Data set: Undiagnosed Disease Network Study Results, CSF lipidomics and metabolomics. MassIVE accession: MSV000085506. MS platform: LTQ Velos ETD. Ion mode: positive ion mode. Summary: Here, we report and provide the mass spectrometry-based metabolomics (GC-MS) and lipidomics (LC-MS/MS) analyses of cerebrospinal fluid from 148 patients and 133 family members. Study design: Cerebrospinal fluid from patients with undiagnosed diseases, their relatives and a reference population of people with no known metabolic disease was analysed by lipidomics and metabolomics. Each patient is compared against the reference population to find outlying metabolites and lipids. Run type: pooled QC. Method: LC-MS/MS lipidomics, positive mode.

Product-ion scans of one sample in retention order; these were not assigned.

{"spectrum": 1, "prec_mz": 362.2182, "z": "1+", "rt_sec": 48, "ions": [[345.1421,100],[344.3644,29],[327.1129,21],[318.9533,5],[317.2053,5],[305.1902,5],[303.1152,6],[299.0971,9],[285.2009,9],[276.8011,6],[271.0540,7],[232.1295,4],[157.1744,9],[123.0702,6],[115.1231,7],[113.0916,8],[111.0851,5],[101.0864,6],[99.0398,17]]}

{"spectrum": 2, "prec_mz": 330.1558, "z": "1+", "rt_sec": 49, "ions": [[313.1466,100],[312.0186,23],[295.1953,12],[284.1518,5],[272.0587,4],[270.1821,12],[267.1205,4],[256.2192,5],[253.1715,12],[248.9922,4],[207.2079,7],[198.1239,5],[186.1317,12],[169.1447,11]]}

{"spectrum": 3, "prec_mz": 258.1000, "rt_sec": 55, "ions": [[241.1004,100],[240.1161,23],[223.1350,4],[215.1637,7],[213.1937,8],[212.1484,5]]}

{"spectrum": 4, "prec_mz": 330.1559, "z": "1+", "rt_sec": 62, "ions": [[313.1250,100],[312.3669,25],[311.3334,4],[295.1595,14],[284.1975,4],[271.0780,9],[269.8515,5],[267.1586,12],[256.1173,5],[253.1577,11],[245.0289,4],[207.1165,9],[186.0699,7],[183.1253,4],[169.1121,6],[125.0935,4]]}

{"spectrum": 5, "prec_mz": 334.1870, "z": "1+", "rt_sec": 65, "ions": [[317.1547,100],[316.1113,46],[299.1807,28],[291.1010,10],[271.1568,10],[257.0860,20],[241.1024,9],[229.0658,9],[204.1914,9],[171.1072,61],[169.1383,25],[167.1445,24],[157.1065,27],[149.0107,19],[141.1186,18],[131.1676,12],[115.1269,32],[113.0499,28],[111.0124,25],[109.0437,25],[101.1320,36],[97.0934,36]]}

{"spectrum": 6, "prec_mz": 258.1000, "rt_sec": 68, "ions": [[241.1972,100],[240.1462,24],[223.1353,13],[222.1303,6],[214.1297,7],[213.1543,7],[199.0132,6]]}

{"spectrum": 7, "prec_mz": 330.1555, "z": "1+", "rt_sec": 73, "ions": [[313.1157,100],[312.1535,29],[295.2726,11],[284.2379,9],[272.3428,8],[270.3239,9],[267.2241,9],[258.0936,4],[253.1241,19],[242.1672,5],[238.1378,5],[207.1931,10],[195.0866,5],[185.9888,15],[169.0739,12],[155.1921,4],[144.9372,5]]}

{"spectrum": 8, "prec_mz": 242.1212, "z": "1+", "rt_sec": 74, "ions": [[225.1863,78],[224.1057,100],[206.1321,14],[200.1577,16],[199.1101,6],[198.1008,7],[196.1279,9],[183.1813,8],[182.0796,45],[181.0029,5],[153.9118,7],[152.1550,7],[123.9489,7]]}

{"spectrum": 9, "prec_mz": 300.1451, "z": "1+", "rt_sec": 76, "ions": [[283.1215,100],[282.1910,39],[254.1924,7],[242.1682,5],[241.0236,5],[240.2483,4],[215.0202,5]]}

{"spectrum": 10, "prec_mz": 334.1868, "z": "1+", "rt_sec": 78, "ions": [[317.1463,100],[316.2127,30],[299.2269,19],[274.2121,13],[271.0585,8],[204.2011,8],[171.0341,39],[169.1681,18],[167.1533,24],[157.1497,12],[155.1372,8],[149.1387,29],[139.1100,10],[131.1144,7],[127.1030,9],[123.1317,18],[115.1344,27],[113.1463,29],[111.0351,24],[101.1303,26],[99.1388,10],[97.0649,31]]}

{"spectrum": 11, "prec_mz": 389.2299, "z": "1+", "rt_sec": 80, "ions": [[372.1448,100],[371.1447,100],[354.1996,10],[353.1325,13],[346.9851,19],[346.0784,11],[344.9221,17],[343.2382,16],[333.1152,10],[332.0592,8],[331.0739,19],[329.8483,10],[329.0280,39],[301.1522,19],[290.8313,10],[281.0110,8],[273.1155,10],[269.1747,14],[257.0857,7],[239.0289,7],[217.0712,8],[165.1006,7]]}

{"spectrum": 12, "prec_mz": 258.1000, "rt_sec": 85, "ions": [[241.1521,100],[223.1663,4],[213.0556,5],[212.1536,5],[199.2186,4]]}

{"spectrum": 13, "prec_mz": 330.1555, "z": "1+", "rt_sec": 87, "ions": [[313.1253,100],[312.0296,29],[295.0590,13],[286.0208,6],[285.1038,4],[284.2796,4],[269.9948,12],[255.2055,6],[253.1454,10],[245.0308,4],[207.1117,12],[198.1930,4],[186.1011,12],[185.0570,5],[169.1444,8]]}

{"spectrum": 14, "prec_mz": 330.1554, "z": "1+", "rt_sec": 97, "ions": [[313.1606,100],[312.1166,21],[295.2453,13],[287.0673,6],[285.2008,6],[284.2260,5],[271.1427,6],[270.2576,9],[267.3319,5],[258.1599,4],[256.2689,5],[253.2348,18],[245.1900,6],[213.1841,4],[207.2022,10],[186.0581,12],[183.0582,5],[169.1526,10]]}

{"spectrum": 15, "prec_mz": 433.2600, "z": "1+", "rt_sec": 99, "ions": [[416.3260,83],[415.2170,100],[398.1347,18],[391.1822,9],[389.1170,21],[375.1908,32],[374.4345,12],[373.1492,44],[370.1398,8],[359.2612,10],[345.1614,14],[329.2634,18],[322.9986,37],[320.9674,43],[313.2626,20],[307.2702,11],[303.1666,10],[293.2195,14],[289.2011,13],[277.1836,10],[275.1410,15],[211.0745,9]]}

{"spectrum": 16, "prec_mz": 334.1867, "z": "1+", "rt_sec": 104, "ions": [[317.1561,100],[316.2139,40],[299.1929,30],[271.1953,16],[257.2147,11],[171.1286,38],[169.1356,34],[167.0247,15],[157.1511,22],[155.1882,14],[149.1232,23],[141.1768,17],[139.0855,13],[131.1011,15],[123.1130,14],[115.1094,24],[113.0557,39],[111.1146,18],[109.0381,21],[101.0294,45],[99.0910,22],[97.0648,34]]}

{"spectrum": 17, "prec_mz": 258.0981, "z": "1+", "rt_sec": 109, "ions": [[241.1068,100],[240.2175,14],[223.1327,10],[213.1465,4]]}

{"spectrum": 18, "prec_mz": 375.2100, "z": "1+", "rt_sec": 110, "ions": [[358.2210,63],[357.2310,100],[356.3978,9],[347.4232,8],[340.2510,10],[339.1844,22],[333.1909,10],[332.2128,9],[330.9783,25],[329.3689,14],[317.2478,15],[315.9666,8],[315.1800,38],[313.1821,12],[291.0473,12],[290.1143,8],[287.1459,11],[275.0452,8],[271.1414,9],[245.1605,9],[229.2109,10],[113.0405,7]]}

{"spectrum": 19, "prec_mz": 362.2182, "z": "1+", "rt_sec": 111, "ions": [[345.1347,100],[344.1640,26],[327.1909,19],[317.1408,5],[305.1368,5],[304.0989,5],[303.0078,7],[302.1552,13],[299.1897,5],[275.0895,7],[209.0100,6],[157.0299,10],[141.0847,5],[123.0910,12],[113.1125,15],[101.0949,7],[99.0796,13],[96.9651,6]]}

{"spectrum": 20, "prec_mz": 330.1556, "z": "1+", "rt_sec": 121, "ions": [[313.1125,100],[312.1646,26],[295.1034,12],[294.1098,7],[286.1067,6],[273.1465,4],[272.2085,5],[271.0731,8],[270.0844,7],[269.2979,6],[267.1922,5],[258.2270,5],[253.0461,12],[213.2516,5],[207.2181,15],[186.0054,13],[183.1864,6],[169.2162,12],[145.0245,6],[123.0504,6]]}

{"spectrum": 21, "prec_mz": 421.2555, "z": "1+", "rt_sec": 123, "ions": [[414.9608,14],[413.0944,19],[404.2234,27],[403.1325,100],[394.9016,7],[385.3313,18],[379.2280,8],[377.1145,20],[375.3589,18],[363.0923,24],[361.9593,9],[361.0577,23],[359.2281,10],[347.1118,14],[333.1772,12],[321.3099,7],[307.1888,9],[303.1496,7],[280.9557,8],[277.1042,9],[263.1466,9],[219.1305,7]]}

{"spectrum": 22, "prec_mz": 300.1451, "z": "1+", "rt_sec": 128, "ions": [[283.1342,100],[282.2316,33],[265.1938,6],[255.1555,6],[254.2529,10],[240.2415,8],[237.1161,6]]}

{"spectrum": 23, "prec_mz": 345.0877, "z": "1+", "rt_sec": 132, "ions": [[328.1401,44],[327.1547,100],[326.3786,19],[313.1909,6],[309.2582,6],[303.2724,7],[302.2935,6],[301.3038,6],[299.1210,21],[289.3477,6],[287.1487,6],[285.0460,22],[271.1084,7],[257.0952,9],[245.1553,10],[241.2350,5],[227.1534,10],[225.0708,7],[223.0937,4],[213.0475,5]]}

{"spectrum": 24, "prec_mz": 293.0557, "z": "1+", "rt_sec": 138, "ions": [[275.0230,57],[261.0013,92],[242.9642,14],[215.0824,100],[197.0176,39]]}

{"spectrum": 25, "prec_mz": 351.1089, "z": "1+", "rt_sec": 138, "ions": [[333.3102,84],[332.2705,51],[331.3411,27],[330.1871,6],[319.1726,7],[315.1712,8],[308.3056,13],[305.3722,10],[304.3082,13],[303.3228,10],[297.8985,7],[293.0415,43],[291.2093,10],[275.2738,8],[250.1756,6],[218.1243,20],[211.1158,73],[210.2420,100],[191.2191,16],[171.1968,24],[164.0863,9],[163.1644,15]]}

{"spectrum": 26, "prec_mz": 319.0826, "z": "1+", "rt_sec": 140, "ions": [[310.3677,18],[302.2088,100],[301.2373,74],[300.2298,99],[299.2376,47],[287.1352,19],[285.3586,20],[277.0345,20],[275.1843,30],[273.2291,76],[272.1891,43],[271.2386,22],[259.1332,21],[241.2029,14],[221.7557,33],[205.2468,18],[199.1924,19],[187.1450,20],[157.1691,14],[135.0577,18],[133.1482,28],[99.0695,15]]}

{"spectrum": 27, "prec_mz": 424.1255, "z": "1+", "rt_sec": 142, "ions": [[415.4002,61],[407.2585,11],[406.1876,13],[311.1506,5],[293.1039,5],[210.1532,9],[132.0632,100],[114.1258,6]]}

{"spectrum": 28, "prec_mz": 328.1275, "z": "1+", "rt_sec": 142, "ions": [[311.2521,100],[310.1801,23],[296.3514,5],[293.0340,10],[284.3311,14],[283.1457,27],[266.2563,8],[240.2036,14],[239.2149,8],[222.1769,25],[221.2571,9],[178.1146,25],[177.1256,22],[133.0768,56],[114.1383,12]]}

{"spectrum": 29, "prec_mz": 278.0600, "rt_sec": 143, "ions": [[261.0302,100],[260.1541,11],[246.0897,15],[220.1824,6],[200.1152,6]]}

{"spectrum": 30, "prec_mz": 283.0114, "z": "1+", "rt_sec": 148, "ions": [[265.1975,20],[239.1343,22],[223.0490,12],[221.1707,7],[219.2276,4],[195.0338,18],[177.0658,93],[166.1835,6],[133.1092,100]]}

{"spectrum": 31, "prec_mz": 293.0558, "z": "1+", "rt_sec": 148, "ions": [[275.0342,57],[261.0237,100],[243.0671,14],[215.0427,100],[197.0417,36]]}

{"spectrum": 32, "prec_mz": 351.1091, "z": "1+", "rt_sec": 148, "ions": [[335.6890,7],[312.8875,7],[283.2276,6],[273.8937,7],[270.8369,6],[260.2024,6],[249.1473,8],[238.0523,15],[237.1085,6],[237.0492,9],[210.1285,10],[193.0984,7],[192.0957,23],[191.0913,7],[186.9963,94],[173.0917,9],[171.1203,11],[163.1166,8],[136.0489,11],[123.0421,12],[104.9924,100],[98.9477,7]]}

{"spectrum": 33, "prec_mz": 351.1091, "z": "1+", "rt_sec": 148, "ions": [[333.3724,10],[291.1762,5],[268.9787,100],[238.0359,15],[237.0732,10],[210.1413,12]]}

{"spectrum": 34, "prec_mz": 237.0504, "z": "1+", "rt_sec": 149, "ions": [[219.1794,23],[205.0432,100],[179.1690,5],[177.1164,7],[141.1193,8],[123.1142,6],[118.9708,29],[109.0594,4]]}

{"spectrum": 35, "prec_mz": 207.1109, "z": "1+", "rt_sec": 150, "ions": [[192.2366,51],[189.1714,91],[188.2415,15],[179.2257,35],[164.1115,43],[163.1131,100],[151.0139,51],[147.0533,45],[143.0243,78],[133.1419,35],[130.9062,72],[121.1622,28],[118.9998,45],[116.0548,27],[109.0705,38]]}

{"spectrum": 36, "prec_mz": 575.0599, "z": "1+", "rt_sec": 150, "ions": [[493.1137,14],[315.0380,100],[283.0114,97],[247.0041,5],[246.9509,5],[246.9233,7],[186.9961,8],[104.9921,4]]}

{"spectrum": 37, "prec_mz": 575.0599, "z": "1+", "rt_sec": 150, "ions": [[492.9462,28],[410.9278,7],[315.0309,100],[283.0001,94]]}

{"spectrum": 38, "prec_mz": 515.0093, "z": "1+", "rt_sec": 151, "ions": [[268.9994,48],[186.9960,100],[104.9925,32]]}

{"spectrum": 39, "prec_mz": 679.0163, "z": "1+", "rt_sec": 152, "ions": [[268.9993,100],[186.9959,51],[104.9923,11]]}

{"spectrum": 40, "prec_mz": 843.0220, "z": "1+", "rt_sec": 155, "ions": [[760.9335,42],[678.9832,100],[678.1069,8],[596.8914,5],[514.9315,17]]}

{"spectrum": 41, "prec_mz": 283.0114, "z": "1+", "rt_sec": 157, "ions": [[265.9617,5],[265.1150,43],[251.1580,18],[239.1702,12],[235.2395,4],[225.2082,6],[223.2035,27],[221.1360,10],[219.0758,5],[208.2047,8],[207.2153,5],[201.0630,10],[195.1993,35],[177.0745,100],[133.1040,75],[118.9656,4],[89.0390,46]]}

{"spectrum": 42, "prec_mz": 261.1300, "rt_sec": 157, "ions": [[228.9967,100],[225.1498,6],[183.0486,97],[165.1384,5]]}

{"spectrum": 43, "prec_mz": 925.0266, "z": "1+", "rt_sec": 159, "ions": [[842.9616,89],[761.0239,100],[760.0449,10],[678.9665,8],[596.9735,10]]}

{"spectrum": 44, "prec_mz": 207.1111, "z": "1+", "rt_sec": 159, "ions": [[190.1777,16],[189.1503,100],[175.1949,7],[165.2049,43],[164.1311,55],[150.0091,11],[149.1248,13],[143.1530,7],[135.0814,16],[133.0630,30],[131.0754,32],[123.1269,24],[121.1258,26],[116.0468,5],[113.1441,13]]}

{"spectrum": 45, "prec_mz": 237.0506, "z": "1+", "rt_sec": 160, "ions": [[219.2312,32],[218.2750,5],[209.1736,11],[205.1471,100],[191.1392,6],[181.1390,4],[179.1458,7],[173.0927,5],[119.0776,16]]}

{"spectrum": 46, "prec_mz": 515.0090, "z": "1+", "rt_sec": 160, "ions": [[268.9992,49],[186.9958,100],[104.9923,33]]}

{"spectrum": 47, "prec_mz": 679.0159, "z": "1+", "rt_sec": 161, "ions": [[268.9993,100],[186.9959,49],[104.9923,11]]}

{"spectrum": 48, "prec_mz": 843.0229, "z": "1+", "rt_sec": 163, "ions": [[760.9356,40],[678.9590,100],[596.9743,5],[514.9329,16]]}

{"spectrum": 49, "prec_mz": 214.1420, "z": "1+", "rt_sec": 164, "ions": [[197.2157,18],[196.1981,100],[186.2261,30],[184.9821,15],[168.1698,28],[166.0927,10],[154.1191,30],[150.1538,63],[146.0854,16],[140.1572,25],[132.1405,8],[101.1154,21],[91.1209,13],[83.1125,11]]}

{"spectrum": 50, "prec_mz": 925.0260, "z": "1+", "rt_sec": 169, "ions": [[896.0543,4],[894.8905,4],[884.1249,6],[842.9702,87],[841.6614,6],[760.9617,100],[679.0587,5],[597.0140,8]]}

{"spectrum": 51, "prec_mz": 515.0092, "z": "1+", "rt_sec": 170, "ions": [[268.9992,48],[186.9959,100],[104.9924,33]]}

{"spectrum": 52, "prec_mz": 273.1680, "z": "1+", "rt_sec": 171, "ions": [[256.1285,9],[255.1817,67],[245.0338,7],[241.3067,8],[237.1355,7],[215.1784,5],[213.2571,6],[209.2431,7],[205.1000,5],[201.1644,5],[198.0882,6],[191.1429,24],[189.2039,5],[187.1474,6],[186.1279,6],[171.1688,6],[155.1377,7],[133.1372,100],[132.1501,6],[114.1244,5]]}

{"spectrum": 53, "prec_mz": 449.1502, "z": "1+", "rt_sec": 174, "ions": [[449.1484,21],[393.0877,100],[337.0248,54],[260.9932,8]]}

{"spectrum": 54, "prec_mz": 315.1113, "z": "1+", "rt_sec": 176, "ions": [[297.1846,36],[283.1082,100],[283.0115,75],[279.1428,15],[271.1761,18],[269.1916,43],[255.1767,16],[255.1136,86],[251.1476,13],[241.0979,62],[233.1092,14],[219.0394,29],[198.0130,12],[187.1123,87],[173.9872,12],[171.9584,12],[146.0919,16],[138.0935,13],[128.9538,22],[128.8455,15],[121.0649,40]]}

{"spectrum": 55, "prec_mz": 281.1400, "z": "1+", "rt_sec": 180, "ions": [[281.1371,10],[249.1179,11],[248.1115,5],[221.1228,100],[220.1167,47],[206.1118,20],[205.1057,18],[189.0966,7],[188.0904,7]]}

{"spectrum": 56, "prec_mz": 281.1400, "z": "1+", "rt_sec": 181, "ions": [[263.1714,14],[249.1075,100],[248.0939,48],[221.1075,19],[220.1428,10],[206.0874,16],[205.1023,16]]}

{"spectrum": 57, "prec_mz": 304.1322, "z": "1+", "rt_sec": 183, "ions": [[304.1329,100],[254.0087,1],[244.1494,8],[243.1436,8],[229.1479,1],[227.9890,1],[207.1179,3],[188.8189,1],[179.8826,1],[170.1833,1],[164.1248,3],[140.1437,19]]}

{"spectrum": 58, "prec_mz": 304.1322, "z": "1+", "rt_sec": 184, "ions": [[287.1245,100],[286.2856,75],[276.2485,8],[272.2459,23],[271.2574,9],[269.1689,16],[268.2137,14],[262.3219,12],[258.2219,7],[248.1131,7],[245.1782,6],[244.2227,13],[243.2716,14],[241.0145,7],[226.9831,6],[219.0904,8],[216.1495,5],[207.2272,8],[206.2297,15],[201.2293,7],[140.1460,36],[109.1388,6]]}

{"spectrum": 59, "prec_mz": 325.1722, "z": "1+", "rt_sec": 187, "ions": [[307.1812,50],[293.1086,8],[292.1233,4],[291.1370,11],[289.1248,6],[280.1004,84],[279.2087,6],[267.1261,7],[265.1893,9],[262.0616,100],[237.1508,7],[209.1204,5],[109.0508,20]]}

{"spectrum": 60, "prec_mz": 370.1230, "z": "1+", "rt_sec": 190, "ions": [[353.1437,7],[352.1783,8],[338.0751,40],[322.1273,100],[312.2307,14],[311.2422,32],[294.1053,16],[281.1887,5],[156.0622,7]]}
